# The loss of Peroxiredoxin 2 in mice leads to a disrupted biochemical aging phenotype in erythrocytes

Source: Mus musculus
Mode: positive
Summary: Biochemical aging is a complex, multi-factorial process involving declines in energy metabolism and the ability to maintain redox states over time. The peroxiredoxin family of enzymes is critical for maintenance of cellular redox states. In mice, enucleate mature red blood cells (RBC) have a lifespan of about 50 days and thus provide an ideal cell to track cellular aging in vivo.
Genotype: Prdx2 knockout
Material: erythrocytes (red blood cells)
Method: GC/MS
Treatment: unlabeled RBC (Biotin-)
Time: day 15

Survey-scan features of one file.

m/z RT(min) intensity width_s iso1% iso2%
340.1 16.84 9.6e4 2 - -
146.2 16.85 8.5e4 2 - -
81.2 16.85 6.1e4 4 - -
311.2 16.85 7.0e4 2 - -
132.8 16.86 1.6e5 4 - -
266.0 16.86 1.0e5 2 - -
71.1 16.86 7.6e4 3 - -
78.0 16.86 7.4e4 9 - -
356.2 16.86 1.1e5 3 - -
279.8 16.86 8.6e4 1 - -
354.6 16.86 6.5e4 2 - -
116.8 16.87 7.1e4 1 - -
220.0 16.87 6.8e4 1 - -
179.1 16.87 6.4e4 3 - -
117.1 16.87 8.3e4 8 - -
268.1 16.87 7.7e4 2 - -
134.1 16.88 7.6e4 1 - -
210.1 16.88 7.3e4 3 - -
222.2 16.88 8.1e4 1 - -
328.1 16.88 7.0e4 8 - -
135.1 16.89 9.6e4 5 - -
95.3 16.89 8.8e4 4 - -
96.1 16.90 2.8e5 10 14 -
266.7 16.90 1.3e5 3 - -
135.3 16.90 6.7e4 2 - -
431.1 16.91 7.5e4 7 - -
96.9 16.91 7.4e4 2 - -
197.3 16.91 6.2e4 3 - -
340.5 16.91 1.6e5 2 - -
266.2 16.91 7.4e4 1 - -
204.7 16.92 9.6e4 1 - -
329.1 16.92 7.9e4 1 - -
119.0 16.92 9.7e4 10 - -
55.2 16.92 7.0e4 1 - -
279.9 16.92 8.6e4 3 - -
165.3 16.92 6.3e4 2 - -
269.3 16.92 6.2e4 4 - -
146.0 16.93 9.9e4 3 - -
268.9 16.93 7.8e4 1 - -
58.9 16.93 9.0e4 4 - -
134.2 16.94 8.2e4 1 - -
221.2 16.94 2.3e5 6 - -
135.0 16.94 1.1e5 3 - -
204.0 16.94 9.8e4 7 - -
163.0 16.94 9.4e4 3 - -
222.3 16.94 7.0e4 2 - -
133.0 16.94 2.8e5 9 - -
356.2 16.94 1.2e5 3 - -
284.2 16.94 7.8e4 2 - -
193.8 16.95 6.4e4 2 - -
103.0 16.95 7.1e4 2 - -
250.2 16.96 7.5e4 2 - -
131.1 16.96 6.5e4 4 - -
192.1 16.96 1.4e5 18 - -
197.1 16.96 7.6e4 7 - -
343.0 16.97 1.5e5 2 24 13
145.3 16.97 7.2e4 1 - -
340.2 16.97 1.2e5 2 - -
210.2 16.97 1.1e5 3 - -
115.0 16.98 7.5e4 3 - -
222.3 16.98 6.7e4 1 - -
203.0 16.98 6.3e4 5 - -
324.5 16.98 6.5e4 2 - -
95.5 16.99 1.3e5 1 - -
329.1 16.99 7.0e4 5 - -
163.0 16.99 1.1e5 1 - -
59.1 17.00 9.8e4 5 - -
249.3 17.00 9.5e4 2 - -
220.1 17.00 6.4e4 2 - -
96.6 17.00 8.5e4 2 - -
117.1 17.00 6.4e4 2 - -
249.9 17.00 6.4e4 1 - -
89.0 17.01 7.2e4 1 - -
133.8 17.01 8.7e4 5 - -
118.7 17.01 8.4e4 1 - -
195.1 17.01 7.3e4 2 - -
146.0 17.01 1.1e5 3 - -
340.0 17.01 1.0e5 2 - -
115.3 17.01 6.4e4 2 - -
77.1 17.02 7.2e4 1 - -
148.1 17.02 1.3e5 3 - -
190.6 17.02 1.2e5 2 - -
264.6 17.03 9.1e4 2 - -
295.1 17.03 6.5e4 3 - -
204.5 17.04 8.9e4 8 - -
430.3 17.04 7.2e4 2 - -
190.1 17.04 1.1e5 4 - -
339.1 17.04 7.8e4 2 - -
326.1 17.04 1.2e5 5 - -
489.1 17.04 6.4e4 1 - -
95.6 17.05 1.3e5 3 - -
430.1 17.05 9.7e4 4 - -
134.7 17.05 8.0e4 2 - -
77.2 17.05 6.7e4 3 - -
135.1 17.06 1.3e5 11 - -
149.1 17.06 1.0e5 2 - -
279.3 17.06 6.4e4 8 - -
133.2 17.06 1.8e5 2 - -
219.1 17.06 1.3e5 1 - -
179.1 17.06 7.2e4 4 - -
149.4 17.06 6.9e4 2 - -
401.2 17.07 1.0e5 2 - -
284.1 17.07 7.6e4 2 - -
132.4 17.07 1.1e5 3 - -
431.2 17.07 7.4e4 3 - -
328.8 17.07 6.8e4 1 - -
134.1 17.08 8.9e4 3 - -
220.2 17.08 6.2e4 2 - -
280.3 17.09 1.7e5 6 - -
278.8 17.09 8.3e4 2 - -
97.2 17.09 6.8e4 2 - -
268.1 17.09 9.3e4 5 - -
324.7 17.09 6.9e4 2 - -
222.2 17.09 6.8e4 6 - -
299.1 17.09 6.4e4 1 - -
205.8 17.10 1.3e5 2 - -
339.1 17.10 7.6e4 3 - -
125.1 17.10 6.1e4 1 - -
103.1 17.10 1.2e5 1 - -
81.1 17.11 8.9e4 2 - -
96.7 17.11 1.1e5 1 - -
163.1 17.11 7.5e4 5 - -
78.1 17.12 6.3e4 6 - -
249.1 17.12 1.2e5 4 - -
117.1 17.12 8.9e4 3 - -
279.9 17.13 7.8e4 2 - -
57.1 17.13 6.2e4 1 - -
239.0 17.13 6.1e4 2 - -
89.0 17.14 7.7e4 2 - -
135.3 17.14 7.1e4 6 - -
72.0 17.14 1.5e5 1 - -
204.2 17.14 7.5e4 4 - -
340.4 17.14 1.4e5 3 - -
428.9 17.15 1.4e5 3 - -
119.0 17.15 9.9e4 3 - -
399.1 17.15 9.1e4 2 - -
266.3 17.15 7.8e4 2 - -
342.1 17.15 2.3e5 2 - -
415.1 17.15 9.9e4 4 - -
145.9 17.15 8.6e4 3 - -
194.9 17.15 6.2e4 2 - -
95.3 17.16 9.0e4 3 - -
132.6 17.17 1.6e5 1 - -
205.9 17.17 2.3e5 3 - -
131.0 17.17 7.4e4 2 - -
221.9 17.17 7.0e4 1 - -
89.2 17.17 6.9e4 2 - -
277.8 17.17 6.8e4 1 - -
297.1 17.17 6.6e4 3 - -
176.8 17.18 7.2e4 2 - -
164.9 17.18 6.9e4 5 - -
132.1 17.18 6.2e4 3 - -
269.1 17.18 8.0e4 2 - -
161.0 17.18 6.2e4 1 - -
146.1 17.18 8.0e4 2 - -
66.2 17.18 7.9e4 2 - -
134.1 17.18 7.5e4 5 - -
145.5 17.19 8.3e4 2 - -
431.2 17.19 6.3e4 2 - -
249.1 17.19 1.3e5 6 - -
163.0 17.20 7.0e4 3 - -
253.1 17.20 7.8e4 3 - -
264.9 17.21 1.2e5 1 - -
194.1 17.21 8.9e4 3 - -
118.8 17.21 6.7e4 2 - -
103.0 17.22 8.0e4 3 - -
328.1 17.23 9.2e4 1 - -
356.1 17.23 8.0e4 2 - -
250.1 17.23 6.1e4 1 - -
194.4 17.23 6.6e4 3 - -
190.6 17.24 1.5e5 2 - -
192.2 17.24 1.4e5 6 - -
266.1 17.24 8.8e4 2 - -
96.9 17.24 8.5e4 2 - -
399.3 17.24 6.8e4 1 - -
284.1 17.24 6.2e4 2 - -
117.1 17.25 6.3e4 4 - -
340.3 17.25 1.3e5 2 - -
326.4 17.26 1.3e5 2 - -
176.3 17.26 6.7e4 2 - -
221.1 17.26 1.9e5 2 - -
145.2 17.26 7.5e4 2 - -
131.1 17.26 9.2e4 2 - -
203.1 17.26 8.3e4 1 - -
77.1 17.26 7.7e4 9 - -
195.1 17.26 7.5e4 6 - -
223.3 17.26 7.0e4 1 - -
163.1 17.27 9.5e4 4 - -
194.1 17.27 7.8e4 2 - -
128.9 17.27 7.1e4 2 - -
219.2 17.27 7.0e4 3 - -
220.2 17.27 6.7e4 2 - -
134.0 17.27 6.6e4 4 - -
115.1 17.27 6.6e4 5 - -
265.1 17.27 1.5e5 5 - -
263.8 17.27 6.3e4 1 - -
280.3 17.28 1.3e5 3 - -
279.2 17.28 8.3e4 8 - -
146.5 17.28 1.9e5 1 - -
324.7 17.28 1.3e5 3 - -
